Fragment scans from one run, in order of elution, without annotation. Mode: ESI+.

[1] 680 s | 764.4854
351.217	100
379.246	47
347.220	28
368.246	27
333.208	25
380.251	16
352.224	13
397.263	9
369.242	9
348.230	8
334.232	6
329.208	5
347.335	5
315.194	5
459.308	5
381.290	5
381.250	4
353.241	4
415.311	4
556.423	4
550.005	4
370.243	3
399.237	3

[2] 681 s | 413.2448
347.223	100
315.196	76
123.117	66
107.085	49
329.210	41
151.111	31
169.121	31
297.184	22
287.198	22
348.223	20
135.116	19
269.191	19
313.177	18
93.069	18
285.178	14
241.195	14
133.101	13
301.219	13
331.184	12
273.149	12
173.131	11
316.199	11
121.099	10
109.100	9
330.215	8
267.175	8
124.119	8
251.181	8

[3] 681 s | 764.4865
351.213	100
379.247	52
368.243	41
352.217	29
347.221	25
397.262	21
333.209	17
380.258	13
348.218	13
334.200	12
369.246	10
347.346	8
361.227	7
179.101	7
398.285	6
613.385	6
331.272	5
731.730	5
315.199	5

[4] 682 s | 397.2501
315.194	100
269.190	42
287.200	41
297.184	40
347.221	36
316.199	27
173.131	26
241.194	25
151.075	21
107.085	21
147.115	20
133.102	17
121.100	17
251.179	17
93.069	17
159.118	16
135.118	15
301.217	15
95.084	15
145.101	15
81.070	13
123.115	12
329.213	12
199.146	12
348.220	11
161.129	11
185.133	10
270.192	10

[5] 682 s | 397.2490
315.194	100
347.224	43
287.200	39
269.189	38
297.183	33
316.199	20
145.098	20
251.181	19
173.133	18
107.085	18
121.101	18
241.194	18
151.073	18
93.070	17
159.117	16
147.116	15
81.068	15
133.101	15
301.215	13
288.197	13
329.209	13
135.114	12
165.089	12
298.183	12
123.116	11
95.085	11
135.082	10
199.149	10

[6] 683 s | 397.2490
315.195	100
287.200	44
347.222	41
297.183	37
269.189	35
316.199	26
251.180	21
173.130	20
133.101	20
241.197	19
107.086	17
135.115	15
151.074	15
81.070	14
119.085	14
147.117	14
329.210	13
121.099	13
301.218	12
159.114	12
93.069	12
171.118	12
131.084	11
109.099	11
165.090	11
189.126	11
145.100	11
185.133	11

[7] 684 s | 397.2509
315.195	100
347.217	41
269.190	38
287.199	35
297.182	34
316.199	25
173.131	19
241.193	18
107.084	16
251.179	16
147.115	13
151.076	13
329.211	12
121.101	12
165.090	11
348.228	11
95.085	11
159.112	11
145.103	11
270.192	10
119.085	9
135.116	9
133.100	9
288.205	9
163.151	8
123.078	8
185.132	8
209.134	8

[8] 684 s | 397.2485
315.196	100
347.221	38
297.185	35
287.199	31
269.190	28
173.132	23
316.198	20
151.074	20
241.193	18
119.086	16
81.069	15
165.090	14
95.086	14
121.100	13
251.180	12
107.088	12
159.116	12
147.114	12
135.115	11
145.101	11
163.113	11
270.193	10
348.227	9
93.071	9
329.206	9
301.216	9
133.100	9
123.114	8

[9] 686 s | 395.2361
315.195	100
347.219	46
297.184	35
287.200	30
269.190	28
107.085	22
145.104	17
173.130	15
189.123	15
151.075	14
135.114	14
95.084	14
329.212	13
159.118	13
251.178	12
121.100	12
241.194	12
93.071	11
119.084	11
109.063	10
161.131	10
163.102	10
147.117	9
133.098	9
161.094	9
171.117	9
123.079	8
135.080	8

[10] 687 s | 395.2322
315.196	100
269.187	38
287.197	32
297.185	30
347.221	29
133.098	23
93.069	18
173.131	18
137.065	17
145.099	16
119.087	15
135.115	15
245.153	14
165.090	14
185.127	14
121.099	14
199.143	13
107.087	13
147.117	13
191.105	13
316.193	13
189.125	13
251.184	13
81.068	12
149.092	12
295.180	12
301.222	12
109.099	12

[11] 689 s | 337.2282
95.084	100
83.084	67
109.101	59
123.117	53
147.116	52
81.069	51
301.213	45
93.069	43
107.086	42
121.101	41
97.100	39
105.071	36
149.132	36
133.100	34
173.135	31
145.100	29
69.070	28
119.086	27
159.115	25
175.149	25
135.117	25
185.132	24
161.134	23
131.084	22
163.147	21
79.052	19
91.054	19
319.226	18

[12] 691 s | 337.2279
95.085	100
123.117	84
81.069	77
147.115	76
109.101	71
107.085	69
83.086	59
121.101	50
93.070	48
69.069	45
301.215	44
119.085	43
97.101	42
149.132	40
133.100	38
135.116	38
105.069	37
161.131	36
173.131	35
159.115	32
163.147	29
145.101	29
185.132	27
231.133	27
175.147	25
67.054	23
97.065	22
131.085	22

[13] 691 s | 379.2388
93.070	100
287.199	98
315.194	95
241.196	90
99.080	84
81.069	83
107.084	79
269.191	72
95.085	67
173.131	67
347.222	61
133.099	58
159.117	53
121.101	52
297.186	51
147.116	48
135.116	43
171.117	41
251.179	41
109.101	40
185.130	37
191.105	34
163.147	33
213.128	32
111.081	32
189.125	31
151.074	31
301.214	30

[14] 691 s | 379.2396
287.199	100
93.070	86
81.070	79
315.195	77
269.189	74
241.193	68
99.080	67
107.085	58
173.131	51
347.221	50
297.184	41
147.116	40
121.101	40
135.115	39
133.101	38
95.086	37
159.115	36
185.130	36
251.177	35
109.100	30
131.085	30
145.101	29
171.116	28
119.085	28
163.146	25
329.213	25
288.204	24
149.131	23

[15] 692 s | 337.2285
95.086	100
109.101	90
81.070	78
107.085	74
83.085	72
123.117	61
119.084	59
147.117	56
93.070	54
133.102	47
121.100	46
301.215	43
135.116	41
161.131	40
69.069	38
149.131	37
105.070	35
97.100	34
131.085	34
145.100	33
163.147	32
159.117	32
173.133	27
185.132	26
319.225	26
175.148	25
199.147	24
255.211	23

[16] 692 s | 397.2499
269.188	100
241.193	77
287.200	77
99.081	74
315.196	70
347.222	59
107.085	59
93.070	57
297.183	56
81.070	56
329.211	47
301.215	46
251.179	41
173.132	40
111.079	38
159.117	37
121.101	35
147.116	35
163.147	33
133.101	33
95.085	30
145.100	30
185.133	30
135.115	29
231.137	28
171.117	27
109.100	23
270.193	21

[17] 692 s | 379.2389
287.199	100
315.194	86
81.069	85
269.188	83
93.070	69
99.081	66
241.194	66
107.086	60
347.222	59
173.132	53
135.117	44
121.100	43
133.100	42
297.184	40
147.116	37
185.132	37
95.085	36
171.116	35
251.177	34
159.117	34
163.148	32
145.102	31
109.101	30
288.202	25
161.097	24
199.145	23
231.136	23
131.084	21

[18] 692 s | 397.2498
269.189	100
241.194	90
315.196	83
287.200	82
99.081	72
347.221	71
297.184	71
93.070	67
107.085	63
81.070	58
301.215	51
329.210	46
251.177	45
173.131	43
111.080	41
147.117	39
95.085	38
163.148	35
121.100	33
133.101	32
135.116	31
159.116	31
185.132	31
231.137	27
109.102	26
171.117	25
145.101	24
119.085	23

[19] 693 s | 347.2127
151.075	100
287.202	92
173.135	74
95.085	66
81.069	66
107.085	66
191.103	59
119.084	58
121.101	57
93.070	56
315.197	54
147.117	52
159.116	51
135.114	50
269.189	50
109.100	50
161.128	44
163.111	44
105.069	43
133.101	43
161.098	42
241.193	40
297.185	38
165.090	38
123.115	38
145.105	38
185.130	37
131.086	35

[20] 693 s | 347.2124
287.204	100
173.131	95
151.073	92
107.085	90
81.069	79
133.102	69
147.115	58
95.085	56
135.116	54
93.069	53
269.190	53
145.101	47
121.101	45
131.086	43
161.097	41
241.194	41
191.108	41
297.183	40
163.113	39
159.118	39
315.195	37
143.084	37
105.070	37
109.101	35
119.087	34
185.132	32
171.115	30
213.127	30

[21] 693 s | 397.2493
269.190	100
287.199	81
241.194	77
315.195	72
99.080	69
297.185	64
93.070	62
107.086	55
347.221	55
81.070	54
329.211	48
301.215	45
111.080	43
251.179	39
173.132	39
185.132	35
163.147	34
147.115	33
95.086	33
159.117	32
121.101	28
133.100	28
171.116	26
135.117	26
231.137	25
119.085	23
270.194	22
145.101	21

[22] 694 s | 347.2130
287.199	100
151.075	89
173.133	79
107.085	76
93.070	70
269.189	60
135.116	60
95.085	57
81.070	56
147.116	52
133.101	47
121.100	43
191.107	38
185.135	38
91.053	36
297.184	34
193.118	33
161.097	33
109.100	32
315.198	32
288.205	32
145.099	31
161.130	31
241.194	31
109.063	30
163.114	29
159.115	28
251.178	28

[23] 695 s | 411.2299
347.222	100
315.195	62
329.210	51
287.197	41
123.116	40
283.168	39
301.215	36
297.185	34
311.167	33
241.193	33
107.086	32
269.190	30
255.175	25
99.080	21
111.080	18
251.176	17
169.123	15
93.068	15
319.221	13
285.180	13
151.109	13
343.191	13
119.086	12
135.117	12
361.193	12
265.156	12
231.138	11
273.180	11

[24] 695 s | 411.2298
347.222	100
315.196	63
287.195	43
311.163	42
123.116	40
269.192	38
297.185	38
283.171	37
329.207	36
301.214	36
107.086	33
241.194	33
265.159	21
81.069	21
99.081	19
255.173	18
93.069	16
251.182	16
169.124	15
319.222	15
119.085	15
163.148	13
237.160	12
273.183	12
343.190	12
133.101	12
227.186	12
284.167	11

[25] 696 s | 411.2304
347.220	100
315.200	63
329.212	44
283.170	41
123.116	40
287.201	39
297.185	36
107.085	35
301.211	33
311.166	33
269.190	33
99.081	30
241.191	25
255.171	22
93.070	21
361.202	18
265.156	17
151.113	15
81.071	15
237.164	15
251.179	14
169.119	14
343.193	13
285.183	13
319.221	12
273.186	12
95.088	12
133.100	12

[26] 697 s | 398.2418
287.201	100
269.190	93
315.196	82
241.197	74
99.081	74
93.070	68
347.221	67
107.085	63
297.183	63
173.130	58
301.217	54
81.070	54
111.080	49
251.180	47
147.115	41
329.210	40
95.085	37
159.116	35
185.132	34
121.101	33
135.117	33
163.147	31
171.117	30
133.100	29
145.101	26
279.174	24
131.084	23
245.150	22

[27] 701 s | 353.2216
133.101	100
299.197	59
151.113	51
107.084	44
147.114	42
317.212	40
121.101	39
119.085	32
95.086	32
123.115	32
81.068	31
111.080	27
253.195	27
137.094	27
163.110	26
161.132	26
109.066	24
289.212	24
93.070	22
281.185	21
161.099	20
183.115	20
175.110	19
131.089	19
135.117	18
105.070	18
123.079	17
145.105	17

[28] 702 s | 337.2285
95.086	100
123.117	87
107.085	76
81.070	75
147.114	72
133.100	69
109.101	68
93.070	64
121.103	57
105.068	56
185.132	52
119.086	51
131.086	49
159.118	44
173.134	42
83.084	42
145.101	39
255.206	37
199.147	36
135.116	36
171.116	34
301.214	33
157.101	30
123.080	30
161.133	29
143.083	29
163.148	28
91.055	27

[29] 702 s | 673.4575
337.237	100
319.227	25
338.238	22
301.215	13
320.223	6
339.247	4
302.226	3
273.222	3

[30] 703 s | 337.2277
95.086	100
81.069	96
123.116	73
121.100	72
107.085	70
147.117	63
93.069	62
109.101	57
133.102	56
105.070	54
83.084	47
185.131	45
119.086	44
159.117	43
69.069	42
161.134	41
199.147	41
173.132	40
187.148	40
131.085	38
145.102	36
135.116	33
255.208	33
301.212	32
149.096	31
157.100	31
79.054	30
163.110	26

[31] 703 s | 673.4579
337.237	100
319.226	25
338.238	25
301.213	13
320.230	6
302.220	4
273.224	3
241.152	2
283.209	2
339.244	2
255.213	2

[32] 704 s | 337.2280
95.086	100
81.070	85
107.086	72
123.116	71
109.101	63
147.116	63
93.071	57
133.101	55
121.101	48
105.070	45
159.116	44
119.086	44
173.132	42
135.115	41
185.132	38
131.085	36
83.086	36
255.209	35
149.132	34
145.102	34
199.147	31
161.132	31
69.069	31
171.115	28
301.217	26
203.142	25
187.146	24
91.054	23

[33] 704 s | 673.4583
337.237	100
338.237	28
319.227	24
301.214	12
320.230	6
273.216	4
339.245	3
302.220	2

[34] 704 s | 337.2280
95.085	100
81.070	81
123.116	79
109.101	76
107.085	71
93.070	66
147.115	65
121.101	56
105.070	54
133.100	51
145.100	49
119.086	47
301.215	46
159.116	45
83.085	45
199.147	43
135.116	41
131.086	39
161.134	38
173.130	37
149.131	35
255.210	34
185.133	33
67.053	30
69.070	29
187.148	29
79.055	27
157.102	26

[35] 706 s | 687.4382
337.237	100
319.228	37
338.242	20
301.216	18
320.229	8
302.220	4
333.213	3
273.221	3
255.209	2
289.213	2

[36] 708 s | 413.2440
347.224	100
315.193	64
269.189	41
123.118	37
81.069	37
121.100	36
287.198	36
297.186	31
329.210	29
107.086	28
348.222	26
93.071	25
165.126	25
241.192	25
95.087	24
135.116	21
301.214	20
147.117	18
119.084	15
121.062	15
251.174	15
316.197	15
163.107	15
311.203	14
273.143	14
209.129	13
99.079	13
133.106	13

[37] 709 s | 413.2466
347.220	100
315.196	69
287.201	62
269.190	47
121.100	39
107.085	38
329.211	37
147.115	37
301.215	34
165.126	32
241.198	31
81.070	27
93.069	25
135.117	25
123.117	24
297.184	24
173.136	23
348.216	21
109.100	20
285.183	19
185.134	19
251.184	18
330.209	18
316.196	17
193.120	17
95.085	17
163.150	16
99.080	15

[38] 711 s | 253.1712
109.100	100
135.117	40
95.084	27
67.054	23
81.070	21
119.083	19
107.084	18
133.099	17
137.096	17
109.064	15
83.048	14
123.080	13
193.159	13
123.120	13
121.099	12
95.049	11
151.150	10
69.072	9
151.106	9
93.067	8
139.113	8
105.066	8
111.081	7
57.068	6
110.108	6
79.053	5
117.066	5
143.095	5

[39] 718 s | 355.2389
109.101	100
133.100	71
169.122	49
123.118	47
121.101	44
95.087	44
179.106	39
161.094	38
81.070	36
319.229	34
91.057	34
105.070	31
107.085	30
239.129	29
135.117	29
301.213	28
127.114	27
147.116	26
67.053	23
245.150	22
175.153	21
203.148	19
119.086	17
143.083	17
83.086	16
259.172	16
151.112	16
213.133	15

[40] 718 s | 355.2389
109.101	100
123.118	66
133.103	48
81.070	44
169.125	43
95.084	41
179.104	41
135.117	38
239.128	37
161.097	33
319.224	27
211.131	27
121.100	24
127.114	22
93.071	21
119.083	21
320.228	20
83.085	19
91.057	19
107.087	19
105.067	19
193.123	19
151.107	18
137.129	18
301.226	17
189.126	16
183.137	16
289.219	15

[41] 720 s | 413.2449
347.223	100
315.194	90
107.086	77
287.201	53
133.100	52
269.188	51
93.069	42
297.185	39
329.207	38
135.114	36
123.117	33
199.148	32
123.080	32
301.211	30
147.116	30
121.100	29
119.084	28
95.085	27
173.134	27
159.115	26
171.116	26
241.192	24
105.070	23
163.112	23
109.101	23
201.121	22
313.178	22
81.071	21

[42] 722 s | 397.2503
347.221	100
315.196	73
287.200	60
269.191	59
99.081	52
297.183	48
241.194	44
81.068	42
107.085	42
173.130	34
135.116	33
121.100	32
329.210	30
147.116	27
93.070	27
159.117	26
301.218	26
251.179	23
316.200	22
95.086	22
109.102	21
133.102	21
298.188	19
145.101	19
161.132	19
348.225	19
165.089	19
279.178	19

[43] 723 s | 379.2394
287.199	100
99.080	74
315.196	71
269.191	68
93.070	67
107.086	61
81.070	58
241.195	45
297.184	42
347.219	40
147.116	39
173.133	36
95.086	32
135.115	31
185.134	28
133.100	27
213.128	27
121.101	26
159.117	23
145.101	23
131.084	22
316.200	20
251.180	20
161.098	20
270.192	20
161.129	19
288.210	19
329.210	19

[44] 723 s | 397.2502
315.194	100
287.200	96
347.219	89
269.190	69
241.194	67
99.079	61
297.184	52
107.085	51
329.211	47
93.069	44
135.116	38
81.071	37
95.085	37
301.217	32
316.201	29
109.101	29
251.179	28
173.131	27
163.146	26
147.118	26
185.132	25
159.117	24
121.100	24
133.101	24
288.202	23
171.115	23
111.079	21
131.085	20

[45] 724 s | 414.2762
347.221	100
315.196	37
329.210	24
348.225	24
287.200	22
269.190	18
297.185	17
99.081	14
301.216	13
241.195	9
316.199	9
107.085	9
81.070	7
135.117	7
93.070	6
251.180	6
95.085	6
173.131	6
133.100	5
121.102	5
330.221	5
231.139	4
147.115	4
163.148	4
279.175	4
319.225	4
123.116	4
119.087	4

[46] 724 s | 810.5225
397.260	100
379.247	80
414.286	39
398.262	30
380.249	23
347.219	19
415.285	12
348.223	4
399.276	3
419.259	2

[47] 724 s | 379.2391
287.199	100
99.080	95
93.070	88
269.188	85
315.193	77
81.069	70
241.195	65
347.222	60
107.086	56
135.117	43
173.132	43
297.185	42
95.085	40
121.101	37
147.116	36
159.115	35
133.101	34
185.131	34
251.181	31
109.100	31
171.116	30
145.101	29
111.079	24
301.216	22
199.145	21
189.126	20
151.074	20
119.086	19

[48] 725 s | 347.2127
287.201	100
151.075	100
107.085	75
269.188	74
93.070	67
95.086	65
81.070	63
173.133	63
159.115	57
135.117	53
123.116	49
121.100	46
105.067	46
147.118	45
241.196	44
315.194	43
165.090	43
109.100	42
185.132	42
163.110	41
133.100	40
163.146	40
161.099	37
297.186	37
119.088	33
199.148	32
69.068	32
123.080	32

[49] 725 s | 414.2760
347.221	100
315.194	43
348.223	27
329.210	26
287.200	21
297.184	19
269.190	17
99.080	16
301.214	15
241.193	12
316.200	10
81.070	10
135.117	8
107.085	8
93.071	7
330.212	6
251.178	6
288.203	5
173.131	5
319.225	5
133.101	5
311.197	5
121.100	4
270.195	4
95.085	4
163.148	4
111.079	4
109.102	4

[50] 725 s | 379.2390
287.201	100
99.080	87
81.069	86
315.194	80
269.189	75
93.070	75
347.222	62
107.085	58
241.195	54
173.132	47
297.184	43
133.101	38
135.116	38
95.085	36
147.116	34
121.101	33
159.117	33
145.101	30
185.133	29
251.178	28
109.100	27
171.116	24
163.148	24
161.096	23
123.116	21
119.085	20
301.216	20
191.107	20

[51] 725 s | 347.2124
287.198	100
151.075	97
81.069	76
173.131	75
107.086	73
95.086	68
93.070	56
135.115	53
133.101	52
159.116	48
145.099	46
269.188	45
121.101	44
147.117	44
191.106	43
315.198	41
163.110	39
165.088	38
241.194	37
131.083	37
161.094	37
123.117	35
251.177	34
171.115	34
119.086	34
105.070	32
109.102	32
109.065	31

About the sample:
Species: Eremophila abietina
Instrument: micrOTOF-Q II
Preparation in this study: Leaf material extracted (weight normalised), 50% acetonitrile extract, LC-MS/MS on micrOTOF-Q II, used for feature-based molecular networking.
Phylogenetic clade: h11
Material: leaf extract
Setting: eremean
Data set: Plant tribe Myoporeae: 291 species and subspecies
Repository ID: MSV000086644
